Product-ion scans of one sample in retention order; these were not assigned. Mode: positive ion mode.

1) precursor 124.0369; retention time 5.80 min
124.038|1000
84.959|85

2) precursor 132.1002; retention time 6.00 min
132.099|950
124.974|40
113.956|61
87.096|40
86.093|1000

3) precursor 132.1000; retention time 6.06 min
132.100|1000
115.046|44
107.020|54
105.036|52
86.094|995

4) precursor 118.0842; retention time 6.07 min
118.083|1000
107.021|71

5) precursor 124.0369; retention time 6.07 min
124.038|1000
113.961|23
80.041|41

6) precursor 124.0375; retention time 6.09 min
124.037|1000
99.942|24
96.041|31
84.015|34
80.044|25

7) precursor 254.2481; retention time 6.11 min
254.248|1000
240.155|118
236.234|65
232.121|53
224.237|140
219.198|80
216.130|70
203.099|58
112.022|51
83.084|55

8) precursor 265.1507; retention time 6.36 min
244.119|967
243.794|533
235.124|1000
215.122|550
207.046|650
193.089|567
159.042|550
151.109|533
125.088|533
113.960|650

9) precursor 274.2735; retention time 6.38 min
274.276|1000
257.263|145
257.063|137
256.263|327
245.136|243
233.132|399
228.109|133
172.064|148
158.086|133
95.086|137

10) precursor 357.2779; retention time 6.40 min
357.280|1000
355.269|181
311.151|90
229.194|90
219.175|79
215.143|77
207.134|117
175.146|167
149.134|86
121.099|134

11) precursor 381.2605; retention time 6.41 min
381.258|1000
379.278|99
379.247|63
323.197|52
309.217|59
292.173|59
281.230|48
201.119|59
195.084|46
165.109|58

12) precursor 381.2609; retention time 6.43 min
381.265|1000
379.255|160
363.246|113
360.760|81
345.241|89
323.221|72
317.240|96
293.157|70
247.171|81
138.101|68

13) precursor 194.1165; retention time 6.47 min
194.119|1000
184.189|92
146.143|73
135.114|84
135.041|344
133.102|165
133.083|73
112.111|73
109.104|88
89.055|95

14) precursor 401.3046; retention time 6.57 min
401.306|670
384.298|312
383.294|1000
355.264|221
337.256|207
213.164|144
175.146|144
161.133|182
135.117|154
119.083|162

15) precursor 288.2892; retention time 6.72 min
288.292|1000
286.727|39
277.161|71
271.285|161
270.279|596
269.874|39
254.075|61
240.271|232
109.104|53
81.066|77

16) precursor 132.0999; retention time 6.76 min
132.098|1000
122.015|34
121.857|53
119.945|45
87.097|150
86.093|449

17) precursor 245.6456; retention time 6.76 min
243.140|469
235.140|336
234.140|1000
233.968|252
225.129|665
216.129|413
207.116|294
204.106|280
166.077|238
109.107|280

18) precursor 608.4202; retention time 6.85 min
608.423|1000
599.914|85
467.268|170
450.263|124
449.257|402
432.250|118
431.245|249
413.236|164
358.282|178
357.279|792

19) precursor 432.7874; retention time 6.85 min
431.246|459
421.781|302
421.278|648
413.234|494
412.777|296
412.274|1000
403.267|250
395.224|198
358.282|229
357.279|802

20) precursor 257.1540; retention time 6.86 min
255.153|249
246.147|806
243.140|156
237.139|273
234.137|1000
233.130|350
225.132|721
216.128|137
178.094|94
149.134|94

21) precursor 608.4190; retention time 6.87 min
608.421|1000
599.923|83
467.267|180
450.258|75
449.257|272
447.248|94
431.248|324
413.235|261
358.281|150
357.280|727

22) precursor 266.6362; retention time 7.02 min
255.153|387
240.101|538
238.138|376
206.100|473
184.072|1000
160.033|376
124.996|613
122.869|441
112.989|473
86.095|505

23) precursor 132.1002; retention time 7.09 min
132.100|1000
116.032|39
113.960|105
91.049|43
87.085|43
86.094|771
84.011|41

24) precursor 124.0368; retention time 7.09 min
124.037|1000
100.075|26
100.024|83
96.045|52

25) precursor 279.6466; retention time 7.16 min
261.141|274
256.146|473
241.101|411
240.099|1000
213.953|343
184.072|911
181.023|609
180.955|582
154.941|438
118.917|315

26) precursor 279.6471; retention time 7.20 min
269.862|784
261.158|686
240.097|823
217.978|667
184.073|1000
182.948|706
181.027|784
158.095|804
136.931|961
125.132|980

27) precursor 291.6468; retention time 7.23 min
289.757|142
263.117|147
240.098|152
223.058|157
189.057|142
184.069|1000
183.036|157
172.950|211
105.067|172
87.097|162

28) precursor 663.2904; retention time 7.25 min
663.291|195
646.275|61
645.275|111
627.261|66
338.276|166
337.275|1000
309.007|77
247.055|95
234.977|66
155.009|183

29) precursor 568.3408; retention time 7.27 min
568.341|542
566.318|123
508.251|45
385.271|87
185.076|66
184.073|1000
146.981|49
124.997|65

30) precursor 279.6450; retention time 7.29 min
240.101|524
198.967|334
184.072|1000
162.948|282
158.038|242
154.943|334
136.929|383
112.991|271
109.099|361
104.102|290

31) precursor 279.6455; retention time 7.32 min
240.100|556
228.982|515
198.969|657
184.071|1000
167.042|475
154.942|354
136.929|414
130.999|429
112.990|707
104.103|465

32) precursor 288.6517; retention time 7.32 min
287.140|284
256.003|461
240.098|543
184.074|1000
162.944|409
154.941|255
136.930|264
130.998|298
124.999|332
112.988|308

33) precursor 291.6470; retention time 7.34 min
240.102|303
228.978|322
210.965|256
184.073|1000
180.955|185
162.945|277
154.940|241
136.929|177
112.991|185
104.104|915

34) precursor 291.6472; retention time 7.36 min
240.102|198
228.978|180
198.968|172
184.073|1000
172.948|138
162.946|194
124.998|232
118.920|220
104.105|439
81.067|156

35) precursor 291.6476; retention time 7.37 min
240.096|240
216.972|285
184.072|1000
180.954|412
167.044|221
124.998|393
118.920|236
104.105|330
91.052|202
86.095|247

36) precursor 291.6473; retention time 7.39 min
275.204|494
235.185|418
216.977|671
216.115|468
211.154|494
199.147|481
184.074|835
181.022|456
112.990|772
104.100|1000

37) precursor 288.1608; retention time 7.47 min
286.158|352
277.156|629
268.145|236
240.100|1000
210.971|236
184.075|940
154.942|236
95.081|194
86.091|231
85.097|213

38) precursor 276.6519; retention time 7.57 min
269.982|506
264.104|425
258.848|586
184.073|1000
167.089|402
154.950|529
118.961|483
118.920|517
86.096|689
85.096|391

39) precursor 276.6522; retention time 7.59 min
275.130|551
270.960|592
257.226|592
240.036|571
213.965|612
184.074|837
180.939|796
112.989|531
104.105|1000
95.082|714

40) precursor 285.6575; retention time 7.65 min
277.152|255
277.115|106
269.305|178
268.299|1000
268.142|69
228.984|65
184.073|193
180.959|113
136.930|99
104.105|188

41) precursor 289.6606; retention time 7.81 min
280.139|395
274.009|360
256.123|1000
255.997|982
254.994|404
240.101|746
213.949|395
188.924|395
184.072|535
158.040|360

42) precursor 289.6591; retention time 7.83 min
288.141|211
256.004|504
240.100|1000
210.968|323
196.923|323
184.073|569
156.884|203
104.107|194
95.083|297
81.068|198

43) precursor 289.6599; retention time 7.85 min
274.014|495
256.001|927
240.097|1000
240.003|459
188.922|578
184.075|596
181.029|413
171.940|477
162.943|743
83.083|504

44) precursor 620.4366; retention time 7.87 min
620.437|1000
603.409|113
277.215|188
233.189|135
177.110|52
165.091|40
147.078|55
133.084|121
121.063|78
89.057|130

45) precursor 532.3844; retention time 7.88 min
532.384|1000
530.318|119
515.356|328
389.304|127
277.216|194
233.192|111
165.091|64
133.083|168
121.063|76
89.058|108

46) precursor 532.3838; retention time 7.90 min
532.384|1000
530.324|416
515.359|364
403.228|94
389.306|275
277.215|152
233.189|118
133.085|172
121.062|102
89.057|106

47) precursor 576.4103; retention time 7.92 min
576.410|1000
574.315|299
573.371|155
559.382|196
389.305|275
277.214|141
233.191|102
184.073|233
106.047|133
89.057|130

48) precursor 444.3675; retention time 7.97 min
444.370|1000
442.376|22
427.313|19
385.285|17
217.164|20
187.143|16
177.165|19
145.047|49
144.099|38
85.025|146

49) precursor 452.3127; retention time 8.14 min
452.315|1000
450.358|116
449.308|53
399.327|52
298.310|139
281.299|55
280.297|342
180.031|96
162.020|119
155.008|63

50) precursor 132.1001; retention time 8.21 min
132.100|1000
87.097|126
86.093|882

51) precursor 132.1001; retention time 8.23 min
132.100|1000
120.022|55
99.003|61
86.093|922

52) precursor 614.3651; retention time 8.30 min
614.363|908
578.346|132
561.338|159
560.338|481
542.325|156
342.305|149
341.304|1000
294.072|106
176.089|257
158.081|212

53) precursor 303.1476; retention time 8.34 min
301.147|229
292.138|269
246.992|229
240.096|403
228.975|399
210.964|208
172.949|330
154.940|479
136.930|325
88.037|1000

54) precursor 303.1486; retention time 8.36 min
292.141|347
283.127|588
246.990|583
240.095|380
210.967|1000
192.959|333
154.939|486
136.928|991
118.918|468
88.037|944

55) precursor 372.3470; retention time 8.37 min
372.349|1000
354.334|54
329.327|42
328.318|371
311.318|33
310.311|351
298.313|53
292.301|37
280.297|32
88.073|50

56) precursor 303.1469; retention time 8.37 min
292.142|374
283.137|203
228.977|459
213.981|244
210.965|335
172.949|738
154.940|724
136.929|1000
118.918|368
88.037|532

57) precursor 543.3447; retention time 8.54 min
543.345|266
541.331|57
488.282|172
487.279|1000
341.306|105
146.980|95
104.105|379
86.093|61

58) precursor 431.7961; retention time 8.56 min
431.795|1000
429.313|66
375.238|69
366.298|168
357.229|130
339.220|182
321.209|67
184.071|186
166.050|173
134.023|84

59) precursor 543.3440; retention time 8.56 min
543.345|260
541.336|75
488.284|121
487.278|1000
341.303|108
146.980|87
104.104|496
86.093|96

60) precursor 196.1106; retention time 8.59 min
196.111|1000
167.023|125
149.011|485
132.994|107
131.000|202
121.101|166
95.082|153
93.067|151
81.067|240
79.051|133

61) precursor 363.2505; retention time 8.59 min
363.250|1000
361.272|34
361.168|25
331.284|25
326.286|27
317.173|34
317.039|30
225.069|24
184.072|34
93.069|37

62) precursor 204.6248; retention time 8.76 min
193.115|332
167.021|597
151.147|137
149.135|128
149.011|668
132.004|208
131.000|1000
112.988|123
101.095|133
81.067|280

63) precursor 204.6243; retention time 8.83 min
202.121|57
193.116|1000
167.022|238
149.011|384
135.116|48
130.999|457
83.084|50
81.068|62

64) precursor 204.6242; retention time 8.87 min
202.117|136
193.117|1000
184.113|111
167.021|224
150.016|94
149.012|355
131.000|520
121.100|128
93.066|87
83.082|94

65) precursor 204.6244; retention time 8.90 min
202.120|98
194.120|56
193.116|1000
184.114|115
167.022|75
149.010|524
130.999|281
112.992|129
95.082|55
93.066|52

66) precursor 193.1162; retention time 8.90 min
184.113|354
165.985|293
164.091|305
149.950|293
149.012|1000
135.043|622
131.002|915
121.083|341
92.908|475
81.065|281

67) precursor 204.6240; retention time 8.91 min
202.121|282
193.115|1000
192.874|49
184.111|108
167.023|141
151.011|43
149.010|295
130.999|301
121.097|109
81.067|83

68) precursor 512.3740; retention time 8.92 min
512.373|136
510.388|170
477.294|83
349.242|94
348.745|448
348.243|895
342.311|123
341.305|1000
311.191|157
230.135|139

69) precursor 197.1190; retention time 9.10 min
167.020|531
153.011|106
149.010|1000
131.000|411
123.116|137
111.077|77
91.052|97
83.083|100
83.048|106
81.067|197

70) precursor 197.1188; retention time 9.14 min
197.119|917
185.033|242
175.147|166
167.022|1000
161.134|227
149.008|772
130.999|910
121.099|267
93.068|227
81.065|188

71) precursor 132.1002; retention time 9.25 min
132.100|792
129.067|77
115.955|58
92.053|68
88.997|80
87.097|99
86.094|1000

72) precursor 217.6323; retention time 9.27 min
206.123|536
197.119|1000
190.008|90
167.021|137
149.010|720
134.103|82
131.000|604
127.113|83
123.118|120
81.067|254

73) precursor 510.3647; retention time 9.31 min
492.345|73
370.348|126
369.346|452
147.114|45
142.024|1000

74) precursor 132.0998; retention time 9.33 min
132.100|1000
121.963|158
113.962|47
87.096|69
86.093|907

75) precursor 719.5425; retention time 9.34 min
545.397|44
379.270|43
378.269|161
377.266|1000
365.266|207

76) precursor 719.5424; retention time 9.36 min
545.898|51
545.400|66
378.268|225
377.266|1000
368.260|41
366.271|56
365.264|273

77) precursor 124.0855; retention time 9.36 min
124.086|1000
83.053|57

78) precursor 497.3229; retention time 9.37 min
497.326|617
423.294|86
229.046|512
184.073|112
173.019|367
156.014|74
155.008|1000
140.067|149
98.982|204
75.041|94

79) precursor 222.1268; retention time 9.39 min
222.126|1000
192.089|73
185.108|69
180.854|71
149.011|206
148.124|99
133.102|75
130.998|266
121.097|109
112.990|68

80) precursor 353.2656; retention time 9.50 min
353.266|1000
351.261|109
350.764|21
337.282|19
332.222|16
314.209|18
263.239|26
149.009|24
121.097|17
120.079|19

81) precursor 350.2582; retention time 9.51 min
350.258|1000
348.258|270
331.214|200
313.273|144
313.208|129
231.143|192
223.049|172
149.009|193
130.999|120
112.026|234

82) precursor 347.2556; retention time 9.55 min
347.254|1000
345.238|75
332.290|48
331.283|170
314.276|59
313.274|220
313.206|36
257.247|58
239.234|186
112.025|62

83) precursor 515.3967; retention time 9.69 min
515.394|241
513.354|84
387.243|87
351.261|151
350.761|458
350.258|1000
331.216|137
313.206|92
231.142|205
223.048|80

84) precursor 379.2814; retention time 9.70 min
379.283|1000
377.335|9
377.266|109
360.243|13
219.020|10
218.006|9
207.101|9
165.168|9
107.065|9
98.984|9

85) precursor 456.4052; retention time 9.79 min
456.406|1000
453.296|8
411.212|11
400.338|8
398.332|10
397.332|30
144.101|24
132.101|8
86.028|9
85.026|173

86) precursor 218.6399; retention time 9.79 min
217.101|508
216.135|234
207.132|1000
167.020|238
150.010|135
149.010|837
132.001|175
130.999|198
112.986|127
93.072|127

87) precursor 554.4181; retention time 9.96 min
554.421|321
413.262|46
377.278|139
376.776|591
376.275|1000
357.231|71
339.220|271
321.214|66
244.150|186
131.001|44

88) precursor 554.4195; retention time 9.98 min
554.420|268
377.276|60
376.776|504
376.275|1000
357.230|57
339.221|210
321.210|49
244.151|95

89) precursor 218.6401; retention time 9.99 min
217.109|186
216.093|85
207.131|1000
198.133|217
149.014|402
131.000|227
121.099|124
109.101|75
95.084|162
81.067|82

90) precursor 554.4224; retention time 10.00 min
554.419|265
551.354|62
377.277|140
376.777|543
376.275|1000
357.233|89
339.222|160
321.209|44
244.153|121
223.052|52

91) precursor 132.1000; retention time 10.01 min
132.100|1000
116.135|21
114.088|26
87.099|31
86.094|475

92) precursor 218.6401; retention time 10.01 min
217.102|114
216.135|318
209.130|117
207.132|1000
198.138|144
167.022|307
149.012|405
131.001|560
100.992|98
83.087|90

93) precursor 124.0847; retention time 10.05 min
124.085|1000
124.037|750
124.002|40
123.960|82
123.090|205
123.054|153

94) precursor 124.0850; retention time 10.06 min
124.084|1000
115.961|48
107.064|49

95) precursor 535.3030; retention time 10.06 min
535.302|1000
533.378|169
533.330|58
532.371|104
532.323|39
520.267|37
398.373|38
397.366|90
282.273|34
142.023|32

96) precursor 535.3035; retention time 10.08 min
535.303|1000
533.427|29
533.376|179
532.364|132
532.283|28
515.360|23
397.368|88
249.190|31
142.024|30
119.083|35

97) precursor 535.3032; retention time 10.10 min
535.302|1000
533.378|332
532.374|205
532.328|67
398.375|66
397.366|163
282.275|82
142.027|64
119.083|89
111.114|50

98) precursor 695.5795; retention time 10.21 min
693.563|150
692.485|44
380.288|187
379.281|1000
353.264|41
340.289|143
339.287|726

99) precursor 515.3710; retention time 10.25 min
515.370|1000
513.355|567
513.279|31
512.346|70
499.379|31
497.350|41
355.276|32
292.198|33
290.186|107
191.103|81

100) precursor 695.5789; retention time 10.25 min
693.562|253
692.504|74
659.286|261
380.283|226
379.281|1000
376.317|45
340.287|116
339.286|606

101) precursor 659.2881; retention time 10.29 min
659.287|1000
657.547|34
657.475|97
656.525|18
656.466|41
656.396|24
639.311|43
347.254|54
340.286|30
339.287|62

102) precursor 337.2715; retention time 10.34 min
337.272|1000
335.289|101
331.213|31
303.727|29
290.258|55
133.097|52
97.062|29
96.084|30
83.079|33
81.067|32

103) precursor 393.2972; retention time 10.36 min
393.298|1000
391.318|13
391.289|15
372.202|10
367.200|11
354.188|13
352.289|16
351.286|44
347.173|10
181.060|9

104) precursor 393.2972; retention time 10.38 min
393.297|1000
391.299|34
372.218|12
367.191|16
352.297|12
351.283|103
329.178|16
240.155|10
177.001|12
174.987|12

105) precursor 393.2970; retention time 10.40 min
393.297|1000
391.283|37
370.746|37
365.207|29
353.310|41
352.297|104
351.288|352
351.248|32
189.003|33
174.986|57

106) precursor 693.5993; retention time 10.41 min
366.306|145
365.302|676
352.290|173
351.286|1000

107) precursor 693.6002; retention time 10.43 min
366.308|150
365.302|723
363.287|70
352.291|195
351.287|1000

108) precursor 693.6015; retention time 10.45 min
366.305|111
365.303|620
363.287|48
352.291|230
351.287|1000

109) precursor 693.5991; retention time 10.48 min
366.306|117
365.302|493
363.285|82
352.289|240
351.286|1000

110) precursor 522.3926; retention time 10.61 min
522.394|1000
519.404|76
505.388|48
504.385|44
368.385|96
351.380|147
350.378|439
223.169|69
198.052|49
184.072|57

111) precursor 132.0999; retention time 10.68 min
132.100|1000
121.966|48
109.021|108
106.014|58
100.013|58
87.097|70
86.094|846

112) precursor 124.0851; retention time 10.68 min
124.084|1000
111.991|44

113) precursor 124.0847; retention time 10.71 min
124.085|1000
115.961|24
84.044|19
83.058|48

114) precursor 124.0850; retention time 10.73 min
124.084|1000
97.070|23

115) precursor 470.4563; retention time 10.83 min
470.458|1000
468.314|92
467.320|87
310.306|100
301.290|111
300.290|324
283.281|93
282.279|174
252.267|71
214.213|106

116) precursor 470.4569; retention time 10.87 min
470.459|1000
452.458|37
328.324|46
324.272|43
311.315|43
310.312|51
300.286|274
282.280|201
254.292|43
214.211|57

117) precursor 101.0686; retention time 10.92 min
101.067|1000
99.004|81
98.007|104
89.001|136
88.019|299

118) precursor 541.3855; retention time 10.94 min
541.385|1000
539.368|334
538.468|73
538.372|60
301.294|63
300.292|186
290.182|79
282.270|90
246.152|55
219.137|78

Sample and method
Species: Mus musculus
Acquired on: maXis
Preparation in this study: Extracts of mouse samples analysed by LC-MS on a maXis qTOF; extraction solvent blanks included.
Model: MUP-uPA
Genotype: Iga knockout
Dataset: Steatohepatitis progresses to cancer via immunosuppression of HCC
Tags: HCC, NAFLD, NASH
